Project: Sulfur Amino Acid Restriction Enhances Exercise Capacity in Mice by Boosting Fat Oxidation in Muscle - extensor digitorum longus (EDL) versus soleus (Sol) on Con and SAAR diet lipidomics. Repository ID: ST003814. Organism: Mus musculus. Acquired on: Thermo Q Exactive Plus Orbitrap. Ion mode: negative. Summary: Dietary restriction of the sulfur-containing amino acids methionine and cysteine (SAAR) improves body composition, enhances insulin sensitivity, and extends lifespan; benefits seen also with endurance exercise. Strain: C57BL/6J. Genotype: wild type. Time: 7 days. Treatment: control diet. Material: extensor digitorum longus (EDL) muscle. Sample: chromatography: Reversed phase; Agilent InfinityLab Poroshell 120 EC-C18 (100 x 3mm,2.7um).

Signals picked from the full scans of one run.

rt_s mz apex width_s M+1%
954 786.519 5.4e5 13 52
954 695.528 5.0e5 11 37
954 627.577 3.1e5 17 -
954 966.687 2.8e5 13 61
954 892.567 2.6e5 11 53
954 727.530 1.4e5 11 -
954 803.750 1.2e5 32 -
954 673.651 1.0e5 10 -
954 613.505 9.2e4 10 -
956 627.477 5.1e5 13 -
956 698.504 3.1e5 13 -
956 629.475 1.5e5 10 -
956 694.532 1.2e5 10 -
956 769.621 1.1e5 6 -
956 841.577 1.0e5 18 -
956 862.594 1.0e5 38 -
956 535.509 8.8e4 22 -
957 738.662 2.3e5 10 -
957 872.639 1.7e5 6 -
957 719.691 1.5e5 10 -
957 957.664 9.1e4 10 -
957 697.504 9.1e4 20 -
957 637.506 9.0e4 7 -
959 754.577 6.7e5 20 43
959 848.695 5.1e5 10 -
959 538.520 2.0e5 10 -
959 929.693 1.1e5 7 -
960 537.489 3.8e5 36 37
960 701.495 2.1e5 8 -
960 769.544 1.4e5 7 -
960 850.612 1.2e5 7 -
960 897.707 1.2e5 8 -
961 924.675 4.1e5 11 64
961 782.649 3.9e5 10 41
961 850.667 1.6e5 6 -
961 702.604 1.6e5 8 -
961 647.635 1.5e5 21 -
961 775.755 1.4e5 10 -
961 956.712 1.1e5 7 -
961 891.720 1.0e5 11 -
961 833.761 9.3e4 14 -
963 863.659 6.5e5 13 58
963 745.545 2.1e5 8 -
963 813.598 1.8e5 81 53
963 918.643 1.1e5 7 -
964 942.690 5.9e5 11 42
964 721.545 3.8e5 11 44
964 884.580 3.5e5 11 50
964 900.670 3.5e5 21 57
964 834.665 2.0e5 13 -
964 680.512 1.9e5 10 -
964 639.521 1.7e5 13 53
964 984.741 1.6e5 10 82
964 704.512 1.2e5 15 -
964 748.520 1.2e5 10 -
964 910.700 1.1e5 7 -
964 808.281 8.7e4 39 -
966 808.666 8.1e5 11 50
966 653.493 5.3e5 11 46
966 710.644 4.8e5 11 51
966 941.695 4.1e5 13 -
966 724.517 2.4e5 8 -
966 926.646 1.9e5 11 51
966 661.651 1.3e5 18 -
966 663.522 1.1e5 11 -
967 818.592 2.2e5 56 52
967 816.573 2.0e5 60 50
967 596.564 1.6e5 8 -
967 893.610 1.1e5 18 -
967 692.343 1.0e5 6 -
967 822.601 9.4e4 13 -
968 772.587 7.4e5 13 50
968 835.646 4.3e5 14 -
968 828.596 4.0e5 18 52
968 683.625 2.2e5 13 43
968 689.683 1.8e5 11 45
968 649.589 1.2e5 35 -
970 954.688 4.8e5 10 60
970 997.855 4.3e5 14 61
970 661.440 4.2e5 10 54
970 479.484 3.6e5 56 41
970 876.662 2.9e5 24 31
970 885.710 2.8e5 10 -
970 969.610 1.5e5 11 -
970 930.643 1.2e5 8 -
970 973.810 1.2e5 11 -
970 615.443 1.2e5 8 -
970 509.458 9.8e4 24 -
970 733.708 8.6e4 14 -
971 573.490 1.2e5 13 -
971 477.393 1.1e5 10 -
971 743.444 9.6e4 6 -
971 756.587 9.4e4 18 -
971 981.871 8.8e4 13 -
973 727.554 6.3e5 13 -
973 610.579 5.5e5 11 45
973 723.583 1.2e5 10 -
973 569.437 1.1e5 55 -
973 898.704 1.1e5 24 -
973 713.538 1.0e5 13 -
974 674.504 8.8e5 10 45
974 804.589 8.2e5 21 50
974 655.564 5.8e5 10 52
974 820.645 5.0e5 11 62
974 628.545 3.8e5 11 -
974 501.432 2.8e5 10 42
974 592.568 2.1e5 10 40
974 637.592 1.6e5 13 -
974 665.538 1.5e5 14 -
974 630.544 1.4e5 10 -
974 823.741 1.4e5 10 -
974 805.766 1.3e5 15 66
974 742.576 1.3e5 10 -
974 784.665 1.0e5 8 -
975 827.598 5.5e5 13 -
975 670.533 4.0e5 10 -
975 798.603 3.5e5 13 45
975 647.484 3.1e5 10 45
975 673.504 2.7e5 17 -
975 713.622 2.2e5 15 57
975 977.730 2.0e5 29 62
975 807.633 1.5e5 20 -
975 701.323 1.4e5 7 -
975 653.470 1.3e5 6 -
975 923.855 1.0e5 11 -
975 979.791 8.7e4 6 -
977 926.688 2.6e5 11 55
977 421.406 1.1e5 17 -
977 257.819 1.0e5 15 -
977 894.704 9.7e4 6 -
978 847.664 3.5e5 10 40
980 861.710 2.4e5 8 52
980 888.670 1.2e5 10 -
980 546.526 1.1e5 8 -
980 591.454 9.4e4 6 -
981 832.645 7.6e5 10 53
981 938.692 2.1e5 8 58
981 313.218 1.8e5 20 -
981 846.602 1.3e5 8 -
981 796.666 1.3e5 8 -
981 255.822 1.1e5 17 -
981 791.750 9.4e4 20 -
983 859.663 2.6e5 10 59
983 636.595 1.7e5 8 -
983 549.526 1.1e5 56 -
984 700.520 6.0e5 11 32
984 696.549 2.6e5 11 -
984 699.522 1.9e5 10 -
984 521.437 1.1e5 14 -
984 858.660 1.0e5 10 -
984 872.619 9.2e4 6 -
984 723.592 8.9e4 17 -
985 876.681 7.4e5 13 56
985 931.661 2.6e5 11 52
985 882.705 2.1e5 10 75
985 299.202 2.0e5 17 -
985 822.604 1.3e5 7 -
985 703.698 1.3e5 13 -
985 877.784 1.1e5 10 -
985 731.580 1.0e5 6 -
985 953.733 9.9e4 17 84
985 773.739 8.4e4 36 -
987 747.723 4.2e5 10 54
987 799.662 2.4e5 11 47
987 533.530 2.3e5 10 36
987 848.620 1.2e5 7 -
988 681.581 3.5e5 11 56
988 899.723 2.3e5 13 -
988 654.606 2.2e5 15 39
988 625.438 1.4e5 10 -
988 659.481 9.4e4 7 -
988 814.602 9.0e4 11 -
990 852.672 5.2e5 14 41
990 787.755 2.4e5 13 67
990 986.659 1.7e5 8 71
990 698.632 1.6e5 14 -
990 916.710 1.4e5 6 77
990 807.609 1.1e5 32 -
991 707.596 8.1e5 10 48
991 944.658 4.5e5 11 50
991 773.588 3.3e5 8 66
991 971.672 1.4e5 20 59
991 959.722 1.4e5 29 68
991 687.666 1.4e5 7 -
991 850.754 1.1e5 15 -
991 424.424 9.3e4 15 -
992 644.598 2.4e5 11 46
992 912.715 2.2e5 14 58
992 726.536 1.9e5 11 -
992 725.646 1.4e5 10 -
992 908.683 1.0e5 13 -
994 756.592 8.8e5 11 38
994 655.508 4.3e5 11 46
994 723.562 2.8e5 10 46
994 703.508 2.4e5 6 -
994 557.437 1.9e5 18 -
994 501.432 1.6e5 10 -
994 920.613 1.6e5 11 -
994 730.528 1.3e5 7 -
994 866.340 1.2e5 8 -
994 922.614 1.2e5 8 -
994 682.528 1.1e5 11 -
994 718.316 1.1e5 64 -
994 705.508 9.9e4 7 -
994 213.186 8.6e4 50 -
995 742.333 7.7e5 11 37
995 571.453 4.8e5 27 48
995 771.561 1.6e5 7 -
995 789.626 1.4e5 13 -
995 637.591 1.2e5 10 -
995 641.537 1.2e5 14 -
995 760.295 1.0e5 11 -
995 611.562 8.4e4 35 -
996 666.605 7.4e5 10 48
996 654.580 6.3e5 11 44
996 627.560 3.8e5 13 46
996 709.542 3.5e5 10 45
996 979.744 2.9e5 17 60
996 962.597 1.3e5 13 -
996 591.574 1.0e5 15 -
996 761.738 9.9e4 8 -
998 706.528 2.3e5 10 41
998 669.581 1.5e5 10 -
998 298.943 9.1e4 10 -
999 685.542 6.0e5 10 42
999 876.726 6.0e5 11 32
999 679.510 4.5e5 8 46
999 747.560 2.6e5 8 44
999 754.571 1.7e5 7 -
999 780.709 1.6e5 11 -
999 981.871 1.3e5 17 78
999 547.546 1.2e5 8 -
999 817.801 1.2e5 27 -
999 689.538 1.2e5 7 -
999 283.192 8.4e4 24 -
1001 836.681 4.1e5 11 50
1001 928.662 2.8e5 11 55
1001 878.641 2.1e5 14 66
1001 782.609 2.0e5 14 59
1001 914.691 1.2e5 20 -
1001 750.533 1.1e5 6 -
1001 950.698 1.1e5 7 -
1001 563.541 1.0e5 25 -
1002 566.552 7.9e5 11 43
1002 984.687 1.7e5 13 69
1002 970.667 1.2e5 7 -
1002 931.676 9.2e4 17 -
1004 928.702 6.0e5 24 60
1004 829.696 3.5e5 10 -
1004 896.721 2.4e5 11 76
1004 971.721 1.9e5 10 -
1004 695.596 1.6e5 13 -
1004 905.660 1.5e5 14 66
1004 904.621 1.1e5 8 -
1004 985.736 9.8e4 25 61
1004 906.616 9.5e4 8 -
1004 893.696 9.4e4 8 -
1004 830.609 8.5e4 6 -
1005 565.521 4.2e5 28 42
1005 735.697 3.3e5 11 45
1005 935.719 1.3e5 25 64
1005 668.578 1.1e5 11 -
1006 667.553 1.9e5 13 -
1006 758.959 1.5e5 31 -
1006 632.598 9.1e4 8 -
1008 876.668 4.1e5 10 60
1008 887.725 3.9e5 10 -
1008 765.197 1.4e5 10 -
1008 738.664 1.2e5 10 -
1008 767.196 1.0e5 7 -
1008 808.625 9.8e4 15 -
1008 755.581 9.2e4 15 -
1009 900.715 7.7e5 11 53
1009 800.618 6.4e5 11 53
1009 459.327 4.7e5 198 -
1009 595.578 3.8e5 8 37
1009 915.695 2.4e5 20 -
1009 840.691 2.0e5 10 45
1009 712.648 1.8e5 17 -
1009 731.730 1.4e5 11 -
1009 298.943 1.1e5 15 -
1009 982.718 1.0e5 10 84
1009 775.753 1.0e5 6 -
1009 754.587 9.3e4 21 -
1010 703.592 1.4e5 43 50
1012 638.610 3.9e5 10 -
1012 826.634 3.6e5 11 49
1012 537.489 2.4e5 10 38
1013 961.736 3.2e5 25 54
1013 611.527 2.3e5 10 47
1015 955.724 1.7e5 10 -
1015 781.584 1.6e5 13 -
1015 876.842 1.2e5 7 -
1015 847.815 9.7e4 39 -
1015 904.656 9.3e4 18 -
1015 766.625 9.0e4 14 -
1016 521.530 3.8e5 49 34
1016 699.560 1.4e5 8 -
1016 758.649 1.3e5 27 -
1016 780.394 9.5e4 8 -
1018 892.695 2.9e5 32 -
1018 509.494 8.4e4 13 -
1019 884.720 4.9e5 11 46
1019 916.701 4.3e5 13 -
1019 631.508 2.3e5 11 41
1019 902.856 2.0e5 10 58
1019 930.888 1.6e5 10 85
1019 749.589 1.4e5 8 -
1019 710.316 9.9e4 186 95
1019 732.632 8.7e4 6 -
1020 549.562 6.4e5 38 -
1020 529.463 6.3e5 10 40
1020 806.599 3.7e5 13 61
1020 637.542 3.4e5 10 49
1020 860.675 2.9e5 10 48
1020 449.437 2.1e5 15 -
1020 992.808 1.1e5 14 -
1020 707.248 9.7e4 10 -
1020 966.715 9.4e4 28 -
1020 786.634 8.4e4 20 -
1022 941.710 4.5e5 14 63
1022 664.625 2.6e5 10 47
1022 987.751 2.5e5 22 53
1022 577.557 1.1e5 32 -
1022 735.397 9.8e4 6 -
1023 789.770 3.2e5 11 57
1023 745.744 1.2e5 13 -
1023 850.634 9.9e4 10 -
1023 862.593 9.3e4 17 -
1024 550.565 2.4e5 39 -
1024 829.802 2.2e5 11 56
1024 639.632 1.6e5 27 51
1024 657.524 1.2e5 13 -
1024 713.669 9.6e4 24 -
1026 914.731 5.1e5 11 53
1026 890.685 3.0e5 11 -
1026 690.643 2.6e5 10 48
1026 559.453 2.3e5 20 42
1026 758.962 1.6e5 11 -
1026 901.743 1.3e5 8 86
1026 742.981 9.5e4 10 -
1027 573.469 4.3e5 36 46
1027 893.664 2.9e5 14 78
1027 731.584 2.4e5 8 55
1027 575.578 1.6e5 13 50
1027 814.634 1.4e5 13 51
1027 854.710 1.3e5 8 63
1027 752.677 1.3e5 11 56
1027 729.713 1.2e5 11 -
1027 301.218 1.1e5 119 -
1027 940.855 9.9e4 67 -
1027 693.554 8.9e4 35 -
1029 726.664 3.6e5 10 46
1029 702.618 1.1e5 57 -
1029 723.982 9.4e4 29 -
1030 904.700 1.7e5 13 -
1030 784.624 1.7e5 11 55
1031 967.724 5.5e5 14 62
1031 707.585 3.7e5 13 50
1031 738.662 1.9e5 8 -
1031 653.470 1.5e5 10 -
1034 759.759 8.3e5 11 61
1034 670.592 8.2e5 10 48
1034 770.364 8.1e5 10 34
1034 697.611 7.2e5 8 45
1034 634.614 6.0e5 10 47
1034 905.707 1.6e5 14 -
1034 894.371 1.5e5 10 54
1034 965.711 1.0e5 43 -
1036 679.637 4.0e5 21 34
1036 990.628 2.0e5 10 53
1036 898.736 2.0e5 10 47
1036 825.633 1.2e5 120 -
1036 822.757 1.1e5 10 -
1036 591.572 1.0e5 35 -
1036 723.480 9.9e4 49 -
1037 933.688 3.5e5 11 51
1037 720.652 3.5e5 10 59
1037 748.989 1.2e5 42 -
1037 874.690 1.2e5 6 -
1037 901.711 9.5e4 14 -
1037 659.550 9.2e4 32 -
1037 749.615 9.1e4 27 -
1038 594.584 8.4e5 8 39
1038 906.672 6.4e5 13 57
1038 919.680 5.3e5 15 72
1038 963.750 2.2e5 27 63
1038 713.569 1.4e5 17 -
1038 597.583 1.1e5 27 -
1040 956.732 1.6e5 15 -
1040 678.643 1.2e5 17 -
1040 615.550 1.0e5 38 -
1040 463.453 9.0e4 10 -
1041 809.610 2.5e5 17 66
1041 966.764 2.3e5 127 -
1041 827.621 1.8e5 10 -
1041 887.643 1.4e5 10 76
1041 731.729 1.3e5 20 -
1041 773.776 1.1e5 10 -
1041 806.609 9.7e4 20 -
